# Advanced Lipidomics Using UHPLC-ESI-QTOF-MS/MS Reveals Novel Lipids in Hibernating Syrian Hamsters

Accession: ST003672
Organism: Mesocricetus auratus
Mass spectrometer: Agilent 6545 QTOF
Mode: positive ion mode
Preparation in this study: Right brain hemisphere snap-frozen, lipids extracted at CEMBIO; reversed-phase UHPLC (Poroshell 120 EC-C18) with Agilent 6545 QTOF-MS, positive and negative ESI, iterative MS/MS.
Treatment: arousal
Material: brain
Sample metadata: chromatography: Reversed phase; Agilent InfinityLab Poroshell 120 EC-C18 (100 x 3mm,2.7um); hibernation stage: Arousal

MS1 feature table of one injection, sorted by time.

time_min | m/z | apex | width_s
1.10 | 130.087 | 2.4e3 | 45
1.10 | 524.278 | 1.0e3 | 10
1.10 | 516.271 | 8.9e2 | 15
1.10 | 367.268 | 7.4e2 | 21
1.11 | 401.280 | 2.5e3 | 4
1.11 | 432.332 | 1.3e3 | 11
1.11 | 324.228 | 1.0e3 | 52
1.11 | 417.294 | 9.2e2 | 19
1.11 | 416.336 | 8.1e2 | 17
1.11 | 388.316 | 7.4e2 | 19
1.13 | 399.195 | 1.4e3 | 8
1.13 | 189.160 | 1.2e3 | 23
1.13 | 325.225 | 1.1e3 | 12
1.15 | 327.232 | 6.4e3 | 11
1.15 | 373.269 | 2.5e3 | 13
1.15 | 599.389 | 2.2e3 | 5
1.15 | 383.200 | 1.7e3 | 10
1.15 | 330.264 | 7.5e2 | 9
1.16 | 387.285 | 5.4e3 | 15
1.16 | 349.237 | 1.8e3 | 25
1.16 | 283.229 | 1.2e3 | 17
1.16 | 489.369 | 1.1e3 | 4
1.16 | 333.183 | 1.1e3 | 7
1.16 | 355.259 | 1.0e3 | 12
1.16 | 265.216 | 9.9e2 | 9
1.16 | 202.886 | 8.9e2 | 40
1.16 | 203.145 | 8.0e2 | 14
1.18 | 377.279 | 3.6e3 | 5
1.18 | 301.217 | 2.9e3 | 5
1.18 | 369.274 | 2.4e3 | 13
1.18 | 341.208 | 2.2e3 | 4
1.18 | 367.224 | 1.9e3 | 16
1.18 | 384.307 | 1.5e3 | 6
1.18 | 427.316 | 1.5e3 | 35
1.18 | 382.293 | 1.3e3 | 12
1.18 | 375.193 | 1.0e3 | 12
1.18 | 351.193 | 9.7e2 | 10
1.18 | 333.244 | 8.6e2 | 15
1.20 | 449.304 | 1.4e3 | 19
1.20 | 144.927 | 1.3e3 | 52
